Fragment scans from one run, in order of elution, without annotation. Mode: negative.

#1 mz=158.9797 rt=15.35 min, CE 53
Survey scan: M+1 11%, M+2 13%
61.9883 (0.852)
78.9331 (0.296)
103.9907 (1.000)
131.9865 (0.600)
141.8701 (0.561)

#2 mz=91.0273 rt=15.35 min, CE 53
57.5211 (0.700)
65.8727 (0.725)
71.4126 (0.796)
82.7735 (1.000)
87.5348 (0.809)
87.5978 (0.790)

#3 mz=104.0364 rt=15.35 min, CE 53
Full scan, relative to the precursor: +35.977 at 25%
61.0565 (0.185)
72.0093 (0.495)
74.0251 (1.000)
81.9837 (0.219)
104.0365 (0.731)

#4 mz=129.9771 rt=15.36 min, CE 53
61.9885 (1.000)
88.0410 (0.148)
91.9913 (0.100)

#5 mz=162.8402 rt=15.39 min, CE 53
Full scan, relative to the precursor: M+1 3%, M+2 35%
55.6689 (0.104)
64.5986 (0.095)
119.1889 (0.109)
162.8406 (1.000)

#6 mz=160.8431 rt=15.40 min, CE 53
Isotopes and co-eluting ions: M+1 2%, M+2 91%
81.9085 (0.092)
91.9930 (0.115)
104.9875 (0.396)
132.9822 (0.226)
160.8435 (1.000)

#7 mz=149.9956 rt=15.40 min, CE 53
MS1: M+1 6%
52.8757 (0.515)
55.7289 (0.511)
59.3774 (0.534)
61.8561 (0.533)
71.5229 (0.619)
90.7210 (0.646)
91.9914 (1.000)
100.4975 (0.542)
100.5428 (0.632)
103.0531 (0.535)
138.8184 (0.616)
147.6937 (0.526)

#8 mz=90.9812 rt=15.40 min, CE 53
58.2764 (0.725)
84.7429 (0.708)
88.4432 (1.000)

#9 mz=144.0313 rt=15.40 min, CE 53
51.2307 (0.337)
51.9428 (0.333)
60.5765 (0.423)
62.2909 (0.384)
91.9905 (1.000)
119.5466 (0.486)
133.4522 (0.416)

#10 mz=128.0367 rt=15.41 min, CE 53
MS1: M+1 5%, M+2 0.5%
84.9439 (1.000)
91.9920 (0.345)
107.0294 (0.225)
113.1551 (0.198)

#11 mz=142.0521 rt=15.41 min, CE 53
50.1196 (0.747)
68.6643 (0.827)
70.5551 (0.890)
70.7261 (0.836)
80.0440 (0.985)
99.0322 (0.915)
116.3780 (1.000)
117.6533 (0.933)

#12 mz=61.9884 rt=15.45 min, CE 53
61.9883 (1.000)

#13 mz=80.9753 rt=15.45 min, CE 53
63.1602 (1.000)
77.3038 (0.861)
77.3092 (0.824)

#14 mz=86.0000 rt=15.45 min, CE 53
52.6756 (0.194)
58.9597 (0.229)
86.0002 (1.000)

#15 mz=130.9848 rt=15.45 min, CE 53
69.8946 (0.828)
73.4657 (0.793)
91.9918 (1.000)
120.9914 (0.857)

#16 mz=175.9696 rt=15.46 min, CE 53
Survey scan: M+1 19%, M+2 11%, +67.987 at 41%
50.8490 (0.090)
50.8677 (0.085)
61.9883 (1.000)
63.7890 (0.105)
65.3259 (0.101)
65.8164 (0.087)
66.6644 (0.095)
79.2114 (0.102)
84.5612 (0.114)
92.2666 (0.104)
102.8156 (0.116)
132.9379 (0.104)

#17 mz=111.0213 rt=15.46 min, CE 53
53.1810 (0.239)
54.8304 (0.292)
55.6994 (0.309)
56.6095 (0.252)
60.9610 (0.259)
70.2747 (0.269)
74.6553 (0.277)
78.9595 (1.000)
86.5204 (0.334)
91.9917 (0.653)

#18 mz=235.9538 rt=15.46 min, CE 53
61.9883 (1.000)
73.0751 (0.099)
97.0181 (0.084)
130.0064 (0.096)
209.9761 (0.106)
230.2425 (0.099)

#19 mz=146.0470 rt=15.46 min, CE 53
61.9884 (0.830)
71.4193 (0.619)
97.8730 (0.651)
102.0573 (1.000)
127.2771 (0.751)

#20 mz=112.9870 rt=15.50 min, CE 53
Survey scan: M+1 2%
68.9958 (1.000)
112.9873 (0.029)

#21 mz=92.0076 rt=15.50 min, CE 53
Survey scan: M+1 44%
63.4977 (0.988)
67.0714 (0.965)
68.1756 (0.845)
72.1609 (0.871)
75.2443 (1.000)
90.4426 (0.847)

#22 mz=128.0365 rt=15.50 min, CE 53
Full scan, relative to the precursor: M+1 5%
78.8938 (0.054)
91.9906 (0.075)
111.8848 (0.067)
128.0368 (1.000)

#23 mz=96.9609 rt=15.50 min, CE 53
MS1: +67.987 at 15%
59.7783 (0.011)
69.1220 (0.012)
70.6852 (0.015)
78.9594 (0.303)
79.9578 (0.373)
96.9611 (1.000)

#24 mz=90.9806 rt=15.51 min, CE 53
51.1150 (0.759)
59.8416 (1.000)
61.6159 (0.881)
63.8102 (0.896)
69.7814 (0.990)
74.8169 (0.930)

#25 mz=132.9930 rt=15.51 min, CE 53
68.9959 (1.000)
71.0140 (0.593)
84.9215 (0.141)
91.9880 (0.170)
91.9930 (0.265)
115.0053 (0.958)

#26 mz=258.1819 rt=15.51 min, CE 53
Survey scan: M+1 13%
50.0014 (0.829)
50.7228 (0.690)
62.6427 (0.838)
62.8676 (0.925)
99.3114 (0.866)
152.6704 (0.904)
199.5370 (1.000)

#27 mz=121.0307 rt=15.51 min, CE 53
51.1927 (0.276)
51.6488 (0.240)
54.5257 (0.232)
55.8271 (0.264)
56.8640 (0.271)
79.7164 (0.254)
91.9882 (0.314)
96.9626 (0.315)
121.0309 (1.000)

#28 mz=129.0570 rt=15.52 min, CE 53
59.9564 (0.175)
62.0815 (0.178)
64.0094 (0.190)
66.8865 (0.181)
84.9437 (1.000)
88.0556 (0.203)
116.8574 (0.183)

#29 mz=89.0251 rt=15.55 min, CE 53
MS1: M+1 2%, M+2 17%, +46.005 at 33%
51.6471 (0.017)
52.4113 (0.022)
65.4348 (0.024)
70.4910 (0.025)
71.0142 (0.026)
89.0252 (1.000)

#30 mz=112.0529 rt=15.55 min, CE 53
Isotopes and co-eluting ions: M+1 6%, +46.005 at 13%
52.4060 (0.017)
54.0945 (0.017)
64.8983 (0.020)
67.6763 (0.017)
102.7756 (0.021)
112.0530 (1.000)

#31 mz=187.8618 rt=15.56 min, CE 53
61.9883 (1.000)
64.9613 (0.051)
88.9725 (0.059)
141.8693 (0.747)
159.8803 (0.403)

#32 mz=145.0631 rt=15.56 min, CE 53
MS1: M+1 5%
51.6306 (0.701)
53.2061 (0.688)
57.4321 (0.828)
69.9766 (0.813)
84.0465 (0.896)
88.8579 (0.863)
93.7886 (0.903)
125.7902 (0.905)
140.3131 (1.000)

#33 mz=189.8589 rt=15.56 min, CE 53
61.9883 (1.000)
132.9446 (0.080)
143.8666 (0.636)
161.8772 (0.390)

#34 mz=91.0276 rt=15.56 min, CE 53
50.7186 (0.867)
51.5686 (0.909)
59.9247 (1.000)
80.6797 (0.881)

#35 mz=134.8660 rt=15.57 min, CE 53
65.0145 (0.514)
66.0098 (0.127)
89.0250 (0.187)
92.0262 (1.000)
134.8667 (0.429)

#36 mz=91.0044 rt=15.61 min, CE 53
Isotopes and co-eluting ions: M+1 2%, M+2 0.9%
50.5643 (0.946)
57.2497 (0.877)
74.4973 (0.953)
83.4176 (1.000)

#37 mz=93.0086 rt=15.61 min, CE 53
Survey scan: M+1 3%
51.3434 (0.537)
55.5975 (0.567)
65.0144 (0.794)
79.4388 (0.521)
86.7250 (0.510)
93.0106 (1.000)

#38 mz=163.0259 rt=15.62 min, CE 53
58.0677 (0.931)
86.0812 (0.937)
115.1151 (1.000)
142.8465 (0.892)

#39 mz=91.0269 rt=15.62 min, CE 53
54.0088 (0.810)
54.9560 (0.854)
57.0599 (0.815)
61.9010 (0.881)
64.0357 (0.932)
66.0327 (0.859)
71.9224 (0.961)
76.0216 (0.983)
80.9534 (1.000)
81.9934 (0.957)
83.0468 (0.886)
83.8843 (0.923)
84.0639 (0.858)
88.0631 (0.991)

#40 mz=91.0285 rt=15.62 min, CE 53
58.2531 (0.864)
69.1652 (1.000)

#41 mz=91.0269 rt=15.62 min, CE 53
64.3251 (0.978)
64.5768 (1.000)
76.7521 (0.949)
86.0007 (0.860)
86.5428 (0.959)

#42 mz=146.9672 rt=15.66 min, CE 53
61.9883 (1.000)

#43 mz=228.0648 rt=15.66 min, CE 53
59.9951 (0.064)
78.9594 (1.000)
152.0886 (0.080)
174.9926 (0.087)
194.0037 (0.067)

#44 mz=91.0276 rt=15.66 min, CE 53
54.7864 (0.945)
55.5228 (0.988)
63.2536 (1.000)
70.4444 (0.988)
77.2441 (0.992)
86.7663 (0.956)

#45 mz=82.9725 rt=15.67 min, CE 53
57.6669 (0.715)
68.9686 (1.000)
71.3562 (0.994)
72.2081 (0.891)

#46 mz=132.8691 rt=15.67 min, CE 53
68.9958 (0.819)
71.0142 (0.492)
80.0828 (0.150)
91.9908 (0.354)
100.8748 (0.191)
115.0049 (0.848)
132.8693 (1.000)

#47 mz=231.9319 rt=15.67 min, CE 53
61.2620 (0.429)
71.4024 (0.459)
91.7616 (0.497)
98.9882 (0.491)
99.9268 (1.000)
198.8843 (0.462)
225.7126 (0.463)

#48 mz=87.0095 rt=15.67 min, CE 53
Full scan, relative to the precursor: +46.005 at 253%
52.8983 (0.941)
57.9886 (0.931)
58.4158 (1.000)

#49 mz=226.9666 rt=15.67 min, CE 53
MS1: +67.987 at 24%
86.0568 (0.302)
91.9919 (0.427)
95.8745 (0.395)
102.9898 (1.000)
130.9857 (0.545)
136.0836 (0.323)
145.9387 (0.362)

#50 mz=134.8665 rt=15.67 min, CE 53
59.0049 (0.078)
65.0116 (0.084)
65.0146 (0.432)
66.0099 (0.180)
89.0251 (0.175)
92.0263 (1.000)
134.8667 (0.547)

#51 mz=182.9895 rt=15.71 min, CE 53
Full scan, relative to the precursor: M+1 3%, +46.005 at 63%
68.9958 (1.000)
112.9871 (0.249)

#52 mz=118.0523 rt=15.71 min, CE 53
72.0093 (0.561)
74.0250 (1.000)
75.8467 (0.169)
106.2385 (0.174)
118.0529 (0.239)

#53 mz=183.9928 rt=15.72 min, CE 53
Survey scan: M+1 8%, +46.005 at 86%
50.0460 (0.071)
53.9175 (0.072)
68.9958 (1.000)
69.9992 (0.466)
113.9903 (0.163)
114.9015 (0.086)
139.9031 (0.083)

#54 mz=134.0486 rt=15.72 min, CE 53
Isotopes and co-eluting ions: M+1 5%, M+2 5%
69.0372 (0.072)
76.9166 (0.080)
92.0265 (0.155)
95.0014 (0.077)
96.0577 (0.094)
107.0377 (0.474)
115.0125 (0.097)
134.0486 (1.000)

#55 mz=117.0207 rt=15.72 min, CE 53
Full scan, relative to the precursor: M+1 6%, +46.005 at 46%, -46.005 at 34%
55.9089 (0.106)
57.0133 (0.100)
62.0278 (0.103)
65.9758 (0.097)
73.0297 (1.000)
91.9912 (0.135)
117.0206 (0.281)

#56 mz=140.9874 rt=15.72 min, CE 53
54.3333 (0.537)
65.3589 (0.512)
76.9704 (0.705)
86.7195 (0.567)
91.9918 (1.000)
106.5956 (0.585)
107.8725 (0.669)

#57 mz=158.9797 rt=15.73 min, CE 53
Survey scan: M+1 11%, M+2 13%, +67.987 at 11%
50.9139 (0.392)
54.5350 (0.369)
55.3376 (0.381)
70.8435 (0.418)
75.4124 (0.396)
76.8055 (0.388)
83.8109 (0.421)
85.0309 (0.411)
104.9875 (1.000)
112.4255 (0.435)

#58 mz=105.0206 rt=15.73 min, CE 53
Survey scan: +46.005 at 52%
59.0138 (1.000)
72.5390 (0.156)

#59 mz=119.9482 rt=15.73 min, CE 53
55.0680 (0.149)
61.9884 (1.000)
80.4780 (0.165)
82.2011 (0.172)
97.5716 (0.156)

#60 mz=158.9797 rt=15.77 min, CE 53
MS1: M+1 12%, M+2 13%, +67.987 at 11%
52.4021 (0.053)
54.7207 (0.066)
56.5575 (0.061)
65.5472 (0.072)
91.9900 (0.075)
102.9899 (1.000)
130.9848 (0.678)

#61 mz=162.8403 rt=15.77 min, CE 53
61.9883 (0.192)
64.9782 (0.105)
89.0857 (0.093)
141.1290 (0.107)
162.8405 (1.000)

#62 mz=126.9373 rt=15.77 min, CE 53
66.2860 (0.093)
66.6307 (0.103)
67.6221 (0.096)
67.9741 (0.104)
71.5961 (0.103)
74.6527 (0.095)
82.9467 (1.000)
86.1302 (0.112)
91.9927 (0.196)

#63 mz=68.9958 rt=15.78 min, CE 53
51.8775 (0.914)
58.1914 (0.908)
63.0381 (1.000)

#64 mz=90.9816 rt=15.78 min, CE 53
56.1983 (0.739)
62.2406 (0.743)
70.5299 (0.798)
86.5185 (1.000)

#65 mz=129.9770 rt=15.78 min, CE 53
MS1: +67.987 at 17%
58.3462 (0.054)
59.8428 (0.051)
61.9883 (1.000)
72.7206 (0.058)
86.7209 (0.058)
86.7265 (0.058)
88.0414 (0.104)
91.9907 (0.071)
114.4516 (0.063)
124.3864 (0.071)

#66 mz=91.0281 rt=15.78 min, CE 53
50.6599 (0.767)
59.0584 (0.672)
60.4442 (0.656)
72.4549 (0.803)
75.6841 (0.752)
75.8426 (1.000)

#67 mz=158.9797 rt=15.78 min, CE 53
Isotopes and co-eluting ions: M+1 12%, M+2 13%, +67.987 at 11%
61.9884 (1.000)
91.9891 (0.519)
103.9907 (0.746)
131.9866 (0.459)
141.8694 (0.364)

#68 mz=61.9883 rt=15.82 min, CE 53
61.9883 (1.000)

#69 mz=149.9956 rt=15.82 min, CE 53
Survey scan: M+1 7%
50.4749 (0.513)
51.1386 (0.544)
51.3662 (0.682)
66.8148 (0.552)
84.7948 (0.582)
91.8102 (0.530)
91.9900 (1.000)
139.3531 (0.573)

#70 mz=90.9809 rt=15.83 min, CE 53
59.1934 (0.878)
66.6551 (0.937)
67.0329 (1.000)

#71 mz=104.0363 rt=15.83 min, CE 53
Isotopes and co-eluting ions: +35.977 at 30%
59.0111 (0.267)
74.0252 (1.000)
98.8554 (0.351)
104.0369 (0.389)

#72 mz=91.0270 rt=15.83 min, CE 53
53.0607 (1.000)
53.9432 (0.850)
55.1394 (0.755)
56.5267 (0.869)
58.7321 (0.790)
61.4844 (0.842)
72.1464 (0.896)
77.9981 (0.786)

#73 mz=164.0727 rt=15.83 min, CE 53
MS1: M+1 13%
53.3702 (0.696)
79.4839 (0.678)
88.8639 (0.788)
91.9923 (1.000)
100.6121 (0.760)
111.4325 (0.667)
113.4351 (0.693)

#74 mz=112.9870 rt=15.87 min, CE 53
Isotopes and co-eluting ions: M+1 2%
68.9959 (1.000)
112.9870 (0.033)

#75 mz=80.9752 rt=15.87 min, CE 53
50.9012 (0.908)
51.7472 (0.834)
60.1024 (0.879)
60.9826 (1.000)
70.9908 (0.835)

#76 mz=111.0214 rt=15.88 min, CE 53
54.7323 (0.329)
73.4097 (0.408)
78.9593 (1.000)
90.3833 (0.370)
111.0215 (0.725)

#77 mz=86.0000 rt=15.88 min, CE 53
52.1064 (0.213)
60.6797 (0.261)
66.7664 (0.243)
83.3809 (0.247)
86.0002 (1.000)

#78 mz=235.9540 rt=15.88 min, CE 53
61.9883 (1.000)
123.9307 (0.068)
137.0752 (0.061)
143.0085 (0.062)
192.0524 (0.071)

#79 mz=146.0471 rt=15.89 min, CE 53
57.4722 (0.589)
61.9884 (1.000)
68.6940 (0.499)
74.3072 (0.579)
79.5801 (0.493)
91.9926 (0.806)
99.2592 (0.536)
100.3036 (0.536)
100.7124 (0.612)
109.3059 (0.631)
109.5280 (0.595)

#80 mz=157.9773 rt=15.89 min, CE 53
51.9503 (0.085)
61.9884 (1.000)
77.0624 (0.099)
91.9907 (0.147)
112.0532 (0.320)
121.9248 (0.105)

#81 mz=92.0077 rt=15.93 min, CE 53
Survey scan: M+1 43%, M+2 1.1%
50.2104 (0.855)
52.1771 (0.840)
63.3752 (0.863)
63.7699 (1.000)
90.3734 (0.865)

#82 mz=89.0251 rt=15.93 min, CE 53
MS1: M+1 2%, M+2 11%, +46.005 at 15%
51.6187 (0.022)
71.0141 (0.030)
89.0251 (1.000)

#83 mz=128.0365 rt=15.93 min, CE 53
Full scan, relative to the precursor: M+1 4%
55.9515 (0.055)
56.9529 (0.050)
97.9799 (0.050)
128.0369 (1.000)

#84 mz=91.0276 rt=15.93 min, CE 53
60.1523 (0.746)
63.7723 (0.865)
79.1810 (0.871)
79.1859 (1.000)

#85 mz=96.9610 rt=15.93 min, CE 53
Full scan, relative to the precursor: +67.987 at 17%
51.7256 (0.022)
52.3910 (0.022)
52.5529 (0.023)
61.4305 (0.021)
68.6825 (0.025)
78.9594 (0.475)
79.9578 (0.345)
96.9611 (1.000)

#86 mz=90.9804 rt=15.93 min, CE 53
63.4440 (1.000)

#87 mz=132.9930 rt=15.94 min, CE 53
59.0752 (0.131)
68.9959 (1.000)
70.9887 (0.136)
71.0141 (0.583)
91.9914 (0.187)
115.0053 (0.852)

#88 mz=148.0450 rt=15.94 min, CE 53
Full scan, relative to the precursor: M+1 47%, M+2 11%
52.0843 (0.567)
59.5872 (0.497)
62.9855 (1.000)
91.9919 (0.709)
125.6036 (0.627)

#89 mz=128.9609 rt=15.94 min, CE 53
84.9438 (1.000)
91.9905 (0.214)
106.7898 (0.164)
115.6080 (0.173)
118.6931 (0.161)
124.7411 (0.164)

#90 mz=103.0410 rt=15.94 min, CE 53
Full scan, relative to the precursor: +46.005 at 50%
52.1183 (0.485)
55.5640 (0.519)
59.0139 (1.000)
73.1597 (0.597)

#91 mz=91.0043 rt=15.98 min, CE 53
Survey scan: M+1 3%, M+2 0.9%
56.6120 (0.789)
69.6230 (0.749)
71.1392 (0.821)
75.3169 (1.000)
78.0424 (0.795)
80.3878 (0.779)

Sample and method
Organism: Mus musculus
Instrument: Thermo Q Exactive Orbitrap
Material: duodenum intestinal content
Time: 4 h after injection
Treatment: intracerebroventricular leptin
Dose: 3 µg per mouse
Run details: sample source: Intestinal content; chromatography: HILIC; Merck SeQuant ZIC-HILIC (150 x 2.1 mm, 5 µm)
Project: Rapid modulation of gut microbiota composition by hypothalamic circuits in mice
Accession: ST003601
